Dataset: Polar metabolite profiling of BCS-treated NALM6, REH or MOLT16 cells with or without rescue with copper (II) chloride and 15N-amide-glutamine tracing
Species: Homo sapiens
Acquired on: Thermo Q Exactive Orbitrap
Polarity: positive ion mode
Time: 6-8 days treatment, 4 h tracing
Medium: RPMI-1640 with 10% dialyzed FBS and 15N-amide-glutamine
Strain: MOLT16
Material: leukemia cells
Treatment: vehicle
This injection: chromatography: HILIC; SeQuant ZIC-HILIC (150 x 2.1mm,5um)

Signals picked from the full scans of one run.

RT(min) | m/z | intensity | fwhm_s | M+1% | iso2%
7.29 | 370.123 | 1.7e5 | 13 | - | -
7.29 | 323.086 | 1.6e5 | 9 | - | -
7.29 | 277.054 | 1.6e5 | 13 | - | -
7.29 | 535.114 | 1.5e5 | 7 | - | -
7.29 | 374.117 | 1.5e5 | 12 | - | -
7.29 | 393.035 | 1.4e5 | 7 | - | -
7.29 | 334.076 | 1.4e5 | 10 | - | -
7.29 | 380.107 | 1.4e5 | 19 | - | -
7.29 | 722.507 | 1.1e5 | 55 | - | -
7.31 | 213.087 | 8.3e5 | 23 | - | -
7.31 | 413.081 | 6.6e5 | 13 | 20 | -
7.31 | 361.123 | 6.2e5 | 16 | - | -
7.31 | 328.076 | 6.1e5 | 13 | - | -
7.31 | 125.071 | 6.0e5 | 26 | - | -
7.31 | 325.063 | 5.8e5 | 13 | - | -
7.31 | 386.118 | 4.6e5 | 15 | - | -
7.31 | 341.096 | 4.5e5 | 16 | - | -
7.31 | 357.091 | 3.3e5 | 15 | - | -
7.31 | 391.133 | 3.1e5 | 15 | - | -
7.31 | 521.097 | 2.6e5 | 13 | - | -
7.31 | 306.117 | 2.5e5 | 15 | - | -
7.31 | 457.064 | 2.4e5 | 10 | - | -
7.31 | 559.996 | 2.2e5 | 12 | - | -
7.31 | 590.100 | 2.2e5 | 19 | - | -
7.31 | 421.144 | 2.2e5 | 7 | - | -
7.31 | 316.112 | 2.1e5 | 15 | - | -
7.31 | 125.035 | 2.0e5 | 10 | - | -
7.31 | 285.118 | 2.0e5 | 6 | - | -
7.31 | 238.082 | 2.0e5 | 12 | - | -
7.31 | 356.107 | 1.9e5 | 15 | - | -
7.31 | 218.085 | 1.7e5 | 9 | - | -
7.31 | 177.066 | 1.7e5 | 13 | - | -
7.31 | 171.040 | 1.6e5 | 10 | - | -
7.31 | 371.107 | 1.6e5 | 50 | - | -
7.31 | 554.106 | 1.5e5 | 25 | - | -
7.31 | 89.071 | 1.4e5 | 36 | - | -
7.31 | 368.107 | 1.4e5 | 10 | - | -
7.31 | 317.046 | 1.3e5 | 16 | - | -
7.31 | 401.081 | 1.3e5 | 9 | - | -
7.31 | 354.101 | 1.2e5 | 9 | - | -
7.34 | 258.060 | 7.1e5 | 87 | - | -
7.34 | 121.081 | 6.4e5 | 20 | - | -
7.34 | 454.055 | 6.4e5 | 12 | - | -
7.34 | 311.107 | 6.3e5 | 13 | - | -
7.34 | 377.117 | 5.9e5 | 13 | - | -
7.34 | 109.040 | 5.8e5 | 12 | - | -
7.34 | 244.081 | 5.3e5 | 16 | - | -
7.34 | 199.072 | 5.1e5 | 13 | - | -
7.34 | 186.040 | 4.8e5 | 13 | - | -
7.34 | 116.067 | 4.5e5 | 16 | - | -
7.34 | 340.112 | 4.1e5 | 16 | - | -
7.34 | 308.096 | 3.7e5 | 15 | - | -
7.34 | 121.040 | 3.7e5 | 12 | - | -
7.34 | 242.066 | 3.5e5 | 15 | - | -
7.34 | 307.112 | 3.5e5 | 15 | - | -
7.34 | 772.062 | 3.5e5 | 10 | - | -
7.34 | 353.117 | 3.4e5 | 13 | - | -
7.34 | 154.050 | 2.9e5 | 95 | - | -
7.34 | 395.128 | 2.8e5 | 15 | - | -
7.34 | 427.097 | 2.7e5 | 15 | - | -
7.34 | 258.072 | 2.6e5 | 15 | - | -
7.34 | 391.096 | 2.3e5 | 13 | - | -
7.34 | 325.102 | 2.3e5 | 15 | - | -
7.34 | 284.076 | 2.2e5 | 9 | - | -
7.34 | 468.124 | 2.1e5 | 13 | - | -
7.34 | 317.085 | 2.1e5 | 12 | - | -
7.34 | 255.061 | 2.0e5 | 12 | - | -
7.34 | 228.098 | 1.8e5 | 16 | - | -
7.34 | 373.086 | 1.8e5 | 12 | - | -
7.34 | 181.061 | 1.8e5 | 15 | - | -
7.34 | 298.071 | 1.8e5 | 9 | - | -
7.34 | 297.107 | 1.8e5 | 17 | - | -
7.34 | 241.045 | 1.6e5 | 9 | - | -
7.34 | 540.093 | 1.5e5 | 9 | - | -
7.34 | 378.102 | 1.5e5 | 7 | - | -
7.34 | 121.088 | 1.4e5 | 17 | - | -
7.34 | 172.072 | 1.4e5 | 9 | - | -
7.34 | 88.022 | 1.3e5 | 121 | - | -
7.34 | 200.184 | 1.3e5 | 131 | - | -
7.34 | 444.124 | 1.3e5 | 7 | - | -
7.34 | 313.042 | 1.2e5 | 12 | - | -
7.34 | 346.123 | 1.2e5 | 15 | - | -
7.34 | 188.056 | 1.2e5 | 17 | - | -
7.34 | 197.092 | 1.2e5 | 22 | - | -
7.34 | 298.102 | 1.0e5 | 16 | - | -
7.34 | 423.150 | 1.0e5 | 9 | - | -
7.36 | 399.102 | 7.9e5 | 17 | - | -
7.36 | 538.005 | 7.5e5 | 10 | 18 | -
7.36 | 274.079 | 7.2e5 | 9 | - | -
7.36 | 272.076 | 6.5e5 | 17 | - | -
7.36 | 116.075 | 5.1e5 | 20 | - | -
7.36 | 313.066 | 4.4e5 | 13 | - | -
7.36 | 196.061 | 4.3e5 | 15 | - | -
7.36 | 372.138 | 4.1e5 | 15 | - | -
7.36 | 190.108 | 4.1e5 | 16 | - | -
7.36 | 137.035 | 4.0e5 | 10 | - | -
7.36 | 244.092 | 3.4e5 | 63 | - | -
7.36 | 143.045 | 2.7e5 | 13 | - | -
7.36 | 470.140 | 2.7e5 | 15 | - | -
7.36 | 375.102 | 2.6e5 | 15 | - | -
7.36 | 455.090 | 2.5e5 | 15 | - | -
7.36 | 511.132 | 2.3e5 | 7 | - | -
7.36 | 423.048 | 2.2e5 | 12 | - | -
7.36 | 329.060 | 2.2e5 | 10 | - | -
7.36 | 434.127 | 2.1e5 | 17 | - | -
7.36 | 233.065 | 2.0e5 | 20 | - | -
7.36 | 482.086 | 2.0e5 | 19 | - | -
7.36 | 412.097 | 1.7e5 | 10 | - | -
7.36 | 242.113 | 1.7e5 | 26 | - | -
7.36 | 151.050 | 1.7e5 | 26 | - | -
7.36 | 441.059 | 1.7e5 | 7 | - | -
7.36 | 301.102 | 1.6e5 | 35 | - | -
7.36 | 160.024 | 1.6e5 | 9 | - | -
7.36 | 386.092 | 1.5e5 | 12 | - | -
7.36 | 117.102 | 1.4e5 | 98 | - | -
7.36 | 326.106 | 1.3e5 | 9 | - | -
7.36 | 226.071 | 1.2e5 | 15 | - | -
7.36 | 372.056 | 1.1e5 | 9 | - | -
7.36 | 326.097 | 1.0e5 | 12 | - | -
7.38 | 184.061 | 8.3e5 | 34 | - | -
7.38 | 155.045 | 7.8e5 | 15 | - | -
7.38 | 278.099 | 7.1e5 | 13 | - | -
7.38 | 425.139 | 3.5e5 | 13 | - | -
7.38 | 165.066 | 3.5e5 | 19 | - | -
7.38 | 328.112 | 3.4e5 | 16 | - | -
7.38 | 515.060 | 3.3e5 | 15 | - | -
7.38 | 438.123 | 3.2e5 | 19 | - | -
7.38 | 328.063 | 3.0e5 | 13 | - | -
7.38 | 302.097 | 2.9e5 | 16 | - | -
7.38 | 369.091 | 2.3e5 | 16 | - | -
7.38 | 345.128 | 2.2e5 | 41 | - | -
7.38 | 188.092 | 1.7e5 | 16 | - | -
7.38 | 269.112 | 1.6e5 | 19 | - | -
7.38 | 347.096 | 1.5e5 | 9 | - | -
7.38 | 415.080 | 1.1e5 | 16 | - | -
7.41 | 221.113 | 9.3e5 | 57 | - | -
7.41 | 175.072 | 6.5e5 | 20 | - | -
7.41 | 320.077 | 3.8e5 | 12 | - | -
7.41 | 291.082 | 3.7e5 | 31 | - | -
7.41 | 333.128 | 3.4e5 | 50 | - | -
7.41 | 383.053 | 2.7e5 | 19 | - | -
7.41 | 303.117 | 2.3e5 | 17 | - | -
7.41 | 304.102 | 2.0e5 | 54 | - | -
7.41 | 189.124 | 1.4e5 | 10 | - | -
7.41 | 320.107 | 1.3e5 | 38 | - | -
7.41 | 199.145 | 1.3e5 | 89 | - | -
7.41 | 180.087 | 1.3e5 | 17 | - | -
7.43 | 319.064 | 7.6e5 | 20 | - | -
7.43 | 194.103 | 6.9e5 | 13 | - | -
7.43 | 211.072 | 6.0e5 | 12 | - | -
7.43 | 290.086 | 5.0e5 | 53 | - | -
7.43 | 174.059 | 1.5e5 | 20 | - | -
7.43 | 193.061 | 1.4e5 | 6 | - | -
7.46 | 279.058 | 5.0e5 | 28 | - | -
7.46 | 379.106 | 4.0e5 | 19 | - | -
7.46 | 341.046 | 1.8e5 | 22 | - | -
7.46 | 310.110 | 1.3e5 | 19 | - | -
7.46 | 73.028 | 1.1e5 | 15 | - | -
7.48 | 118.065 | 2.0e5 | 20 | - | -
7.48 | 322.131 | 1.9e5 | 15 | - | -
7.48 | 380.154 | 1.6e5 | 16 | - | -
7.48 | 229.199 | 1.5e5 | 7 | - | -
7.48 | 163.112 | 1.4e5 | 111 | - | -
7.48 | 352.320 | 1.3e5 | 9 | - | -
7.51 | 209.045 | 4.5e5 | 25 | - | -
7.51 | 155.034 | 3.9e5 | 23 | - | -
7.51 | 183.029 | 3.5e5 | 19 | - | -
7.51 | 113.035 | 3.2e5 | 15 | - | -
7.51 | 365.117 | 2.5e5 | 17 | - | -
7.51 | 221.065 | 2.0e5 | 13 | - | -
7.51 | 71.013 | 1.6e5 | 16 | - | -
7.51 | 229.154 | 1.5e5 | 7 | - | -
7.51 | 301.065 | 1.5e5 | 10 | - | -
7.51 | 163.133 | 1.5e5 | 79 | - | -
7.51 | 309.226 | 1.4e5 | 34 | - | -
7.51 | 190.050 | 1.3e5 | 18 | - | -
7.51 | 276.195 | 1.3e5 | 48 | - | -
7.51 | 329.004 | 1.3e5 | 47 | - | -
7.51 | 365.090 | 1.3e5 | 9 | - | -
7.51 | 255.097 | 1.2e5 | 13 | - | -
7.51 | 194.113 | 1.1e5 | 7 | - | -
7.53 | 156.075 | 9.2e5 | 15 | - | -
7.53 | 228.062 | 6.8e5 | 13 | - | -
7.53 | 119.049 | 6.1e5 | 16 | - | -
7.53 | 289.072 | 5.2e5 | 29 | - | -
7.53 | 381.044 | 4.2e5 | 12 | - | -
7.53 | 228.050 | 3.6e5 | 28 | - | -
7.53 | 173.082 | 3.6e5 | 15 | - | -
7.53 | 113.023 | 2.8e5 | 26 | - | -
7.53 | 185.045 | 2.4e5 | 23 | - | -
7.53 | 453.173 | 2.2e5 | 10 | - | -
7.53 | 123.079 | 2.0e5 | 19 | - | -
7.53 | 260.087 | 1.8e5 | 13 | - | -
7.53 | 786.158 | 1.6e5 | 12 | - | -
7.53 | 87.044 | 1.4e5 | 13 | - | -
7.53 | 203.056 | 1.4e5 | 34 | - | -
7.53 | 391.122 | 1.3e5 | 16 | - | -
7.53 | 338.341 | 1.2e5 | 12 | - | -
7.53 | 198.149 | 9.6e4 | 15 | - | -
7.55 | 191.106 | 7.4e5 | 9 | - | -
7.55 | 147.044 | 5.8e5 | 12 | - | -
7.55 | 150.076 | 5.7e5 | 23 | - | -
7.55 | 173.045 | 3.3e5 | 25 | - | -
7.55 | 141.018 | 3.1e5 | 26 | - | -
7.55 | 206.102 | 2.9e5 | 31 | - | -
7.55 | 257.090 | 2.7e5 | 13 | - | -
7.55 | 149.045 | 2.7e5 | 23 | - | -
7.55 | 279.070 | 1.9e5 | 28 | - | -
7.55 | 129.092 | 1.7e5 | 12 | - | -
7.55 | 547.129 | 1.3e5 | 15 | - | -
7.58 | 169.061 | 4.4e5 | 29 | - | -
7.58 | 144.096 | 3.4e5 | 15 | - | -
7.58 | 263.064 | 3.0e5 | 12 | - | -
7.58 | 409.116 | 2.5e5 | 41 | - | -
7.58 | 143.034 | 2.5e5 | 31 | - | -
7.58 | 263.094 | 2.3e5 | 22 | - | -
7.58 | 293.105 | 2.2e5 | 31 | - | -
7.58 | 256.081 | 1.6e5 | 9 | - | -
7.58 | 421.037 | 1.2e5 | 10 | - | -
7.58 | 178.159 | 1.1e5 | 25 | - | -
7.58 | 496.147 | 1.0e5 | 12 | - | -
7.60 | 261.060 | 3.2e5 | 41 | - | -
7.60 | 389.119 | 2.4e5 | 55 | - | -
7.60 | 389.030 | 2.4e5 | 15 | - | -
7.60 | 234.077 | 2.1e5 | 45 | - | -
7.60 | 555.110 | 2.0e5 | 15 | - | -
7.60 | 399.069 | 1.7e5 | 12 | - | -
7.60 | 377.087 | 1.6e5 | 12 | - | -
7.60 | 301.052 | 1.2e5 | 29 | - | -
7.60 | 281.139 | 1.0e5 | 12 | - | -
7.63 | 197.045 | 8.2e5 | 26 | - | -
7.63 | 301.031 | 3.4e5 | 26 | - | -
7.63 | 322.102 | 2.0e5 | 48 | - | -
7.63 | 366.138 | 1.9e5 | 23 | - | -
7.63 | 232.129 | 1.6e5 | 22 | - | -
7.63 | 326.084 | 1.4e5 | 20 | - | -
7.63 | 127.039 | 1.1e5 | 12 | - | -
7.65 | 262.091 | 8.1e5 | 85 | - | -
7.65 | 390.119 | 8.0e5 | 28 | - | -
7.65 | 153.066 | 7.0e5 | 19 | - | -
7.65 | 367.048 | 3.8e5 | 28 | - | -
7.65 | 399.145 | 2.0e5 | 18 | - | -
7.65 | 270.102 | 1.8e5 | 63 | - | -
7.65 | 167.034 | 1.8e5 | 34 | - | -
7.65 | 215.175 | 1.7e5 | 16 | - | -
7.65 | 318.117 | 1.6e5 | 18 | - | -
7.65 | 663.452 | 1.6e5 | 60 | - | -
7.65 | 198.076 | 1.5e5 | 16 | - | -
7.65 | 203.075 | 1.4e5 | 13 | - | -
7.65 | 181.050 | 1.2e5 | 16 | - | -
7.70 | 136.112 | 2.3e5 | 111 | - | -
7.70 | 451.119 | 1.3e5 | 35 | - | -
7.72 | 302.086 | 3.7e5 | 25 | - | -
7.72 | 126.055 | 3.3e5 | 77 | - | -
7.72 | 209.049 | 2.5e5 | 42 | - | -
7.72 | 275.074 | 2.0e5 | 38 | - | -
7.72 | 208.103 | 1.6e5 | 13 | - | -
7.72 | 308.087 | 1.3e5 | 12 | - | -
7.72 | 123.100 | 1.2e5 | 22 | - | -
7.75 | 160.133 | 2.3e5 | 25 | - | -
7.75 | 218.085 | 2.0e5 | 26 | - | -
7.75 | 224.059 | 1.8e5 | 16 | - | -
7.75 | 289.175 | 1.5e5 | 9 | - | -
7.75 | 438.123 | 1.3e5 | 16 | - | -
7.75 | 746.603 | 1.3e5 | 18 | - | -
7.75 | 366.052 | 1.2e5 | 25 | - | -
7.75 | 166.050 | 1.1e5 | 13 | - | -
7.77 | 580.068 | 2.7e5 | 19 | - | -
7.77 | 138.076 | 1.7e5 | 47 | - | -
7.77 | 551.109 | 1.6e5 | 23 | - | -
7.77 | 332.096 | 1.2e5 | 10 | - | -
7.80 | 286.054 | 4.5e5 | 20 | - | -
7.80 | 365.090 | 1.3e5 | 18 | - | -
7.82 | 318.079 | 6.7e5 | 20 | - | -
7.82 | 289.054 | 6.2e5 | 26 | - | -
7.82 | 89.035 | 4.2e5 | 19 | - | -
7.82 | 568.085 | 2.4e5 | 23 | - | -
7.82 | 415.155 | 2.4e5 | 19 | - | -
7.82 | 231.061 | 2.2e5 | 23 | - | -
7.82 | 543.158 | 1.7e5 | 23 | - | -
7.82 | 367.133 | 1.7e5 | 25 | - | -
7.82 | 123.085 | 1.5e5 | 9 | - | -
7.82 | 346.123 | 1.4e5 | 35 | - | -
7.82 | 384.102 | 1.3e5 | 41 | - | -
7.82 | 135.077 | 1.2e5 | 18 | - | -
7.85 | 174.076 | 5.9e5 | 85 | - | -
7.85 | 319.112 | 3.8e5 | 20 | - | -
7.85 | 390.102 | 3.5e5 | 48 | - | -
7.85 | 426.124 | 2.9e5 | 25 | - | -
7.85 | 257.026 | 1.8e5 | 13 | - | -
7.85 | 328.105 | 1.7e5 | 20 | - | -
7.85 | 273.107 | 1.6e5 | 28 | - | -
7.85 | 343.073 | 1.6e5 | 31 | - | -
7.85 | 255.097 | 1.2e5 | 9 | - | -
7.87 | 329.047 | 2.4e5 | 16 | - | -
7.87 | 194.066 | 2.0e5 | 18 | - | -
7.87 | 240.050 | 1.8e5 | 89 | - | -
7.87 | 318.128 | 1.5e5 | 9 | - | -
7.87 | 122.070 | 1.3e5 | 18 | - | -
7.87 | 110.024 | 1.3e5 | 20 | - | -
7.90 | 236.014 | 4.4e5 | 34 | - | -
7.90 | 400.096 | 4.0e5 | 13 | - | -
7.90 | 234.061 | 1.5e5 | 18 | - | -
7.90 | 252.096 | 1.3e5 | 42 | - | -
7.90 | 300.068 | 1.2e5 | 22 | - | -
7.92 | 379.085 | 2.4e5 | 15 | - | -
7.92 | 663.068 | 2.2e5 | 15 | - | -
7.92 | 386.155 | 1.6e5 | 6 | - | -
7.92 | 120.062 | 1.4e5 | 22 | - | -
7.92 | 381.091 | 1.2e5 | 9 | - | -
7.94 | 246.000 | 5.0e5 | 32 | - | -
7.94 | 311.107 | 3.3e5 | 45 | - | -
7.94 | 123.041 | 2.3e5 | 57 | - | -
7.94 | 339.080 | 1.6e5 | 15 | - | -
7.94 | 130.061 | 1.5e5 | 12 | - | -
7.94 | 170.118 | 1.2e5 | 39 | - | -
7.94 | 189.051 | 1.1e5 | 15 | - | -
7.94 | 163.112 | 1.1e5 | 12 | - | -
7.97 | 296.071 | 1.8e5 | 25 | - | -
7.97 | 194.118 | 1.6e5 | 50 | - | -
7.97 | 186.040 | 1.5e5 | 28 | - | -
7.97 | 319.093 | 1.4e5 | 18 | - | -
7.97 | 385.126 | 1.1e5 | 7 | - | -
7.97 | 95.060 | 1.0e5 | 13 | - | -
7.97 | 176.092 | 9.1e4 | 9 | - | -
7.99 | 403.097 | 8.3e5 | 38 | - | -
7.99 | 162.040 | 6.6e5 | 41 | - | -
7.99 | 171.040 | 5.0e5 | 60 | - | -
7.99 | 205.082 | 3.6e5 | 20 | - | -
7.99 | 379.097 | 2.1e5 | 18 | - | -
7.99 | 146.081 | 1.5e5 | 20 | - | -
7.99 | 393.113 | 1.2e5 | 7 | - | -
7.99 | 310.123 | 1.1e5 | 26 | - | -
7.99 | 245.193 | 1.1e5 | 29 | - | -
7.99 | 789.614 | 1.1e5 | 12 | - | -
7.99 | 406.096 | 1.0e5 | 25 | - | -
8.02 | 173.092 | 5.7e5 | 32 | - | -
8.02 | 215.103 | 2.4e5 | 15 | - | -
8.02 | 249.079 | 1.7e5 | 35 | - | -
8.02 | 395.128 | 1.3e5 | 16 | - | -
8.04 | 144.066 | 5.3e5 | 64 | - | -
8.04 | 346.086 | 4.3e5 | 16 | - | -
8.04 | 164.067 | 2.1e5 | 57 | - | -
8.04 | 395.070 | 2.0e5 | 9 | - | -
8.04 | 182.045 | 1.8e5 | 44 | - | -
8.04 | 220.101 | 1.7e5 | 16 | - | -
8.04 | 380.166 | 1.6e5 | 67 | - | -
8.04 | 370.073 | 1.6e5 | 15 | - | -
8.04 | 545.126 | 1.5e5 | 23 | - | -
8.04 | 260.123 | 1.1e5 | 10 | - | -
8.04 | 243.061 | 1.1e5 | 13 | - | -
8.04 | 198.149 | 1.0e5 | 15 | - | -
8.07 | 367.016 | 6.1e5 | 10 | - | -
8.07 | 448.119 | 5.7e5 | 12 | 25 | -
8.07 | 348.091 | 4.6e5 | 28 | - | -
8.07 | 404.100 | 1.7e5 | 29 | - | -
8.07 | 246.079 | 1.3e5 | 12 | - | -
8.07 | 120.070 | 1.2e5 | 9 | - | -
8.07 | 158.165 | 1.1e5 | 20 | - | -
8.07 | 163.080 | 1.1e5 | 15 | - | -
8.07 | 200.184 | 1.0e5 | 7 | - | -
8.09 | 154.044 | 1.8e5 | 9 | - | -
8.09 | 247.128 | 1.8e5 | 16 | - | -
8.09 | 207.061 | 1.6e5 | 29 | - | -
8.11 | 149.027 | 8.7e5 | 12 | - | -
8.11 | 417.113 | 6.7e5 | 22 | - | -
8.11 | 402.093 | 2.6e5 | 7 | - | -
8.11 | 374.118 | 2.4e5 | 51 | - | -
8.11 | 416.128 | 2.4e5 | 42 | - | -
8.11 | 163.072 | 2.0e5 | 38 | - | -
8.11 | 261.143 | 1.7e5 | 13 | - | -
8.11 | 301.065 | 1.5e5 | 22 | - | -
8.11 | 327.007 | 1.5e5 | 53 | - | -
8.11 | 292.083 | 1.1e5 | 12 | - | -
8.14 | 520.105 | 4.3e5 | 12 | - | -
8.14 | 810.129 | 3.6e5 | 12 | - | -
8.14 | 307.039 | 2.7e5 | 7 | - | -
8.14 | 426.986 | 1.7e5 | 9 | - | -
8.14 | 278.026 | 1.6e5 | 12 | - | -
8.14 | 240.069 | 1.3e5 | 12 | - | -
8.16 | 422.031 | 3.0e5 | 10 | - | -
8.16 | 186.053 | 3.0e5 | 10 | - | -
8.16 | 384.091 | 2.5e5 | 13 | - | -
8.16 | 167.053 | 1.5e5 | 12 | - | -
8.16 | 229.199 | 1.3e5 | 38 | - | -
8.16 | 248.123 | 1.2e5 | 10 | - | -
8.19 | 123.055 | 8.8e5 | 17 | - | -
8.19 | 230.065 | 8.0e5 | 20 | - | -
8.19 | 375.082 | 3.5e5 | 9 | - | -
8.19 | 313.066 | 2.5e5 | 13 | - | -
8.19 | 221.065 | 1.7e5 | 9 | - | -
8.19 | 229.062 | 1.5e5 | 6 | - | -
8.21 | 122.097 | 9.4e5 | 266 | - | -
8.21 | 204.064 | 6.2e5 | 13 | - | -
8.21 | 243.047 | 3.4e5 | 17 | - | -
8.21 | 151.050 | 2.4e5 | 12 | - | -
8.21 | 459.070 | 2.1e5 | 10 | - | -
8.21 | 306.128 | 2.0e5 | 17 | - | -
8.21 | 279.118 | 1.9e5 | 39 | - | -
8.21 | 426.096 | 1.7e5 | 20 | - | -
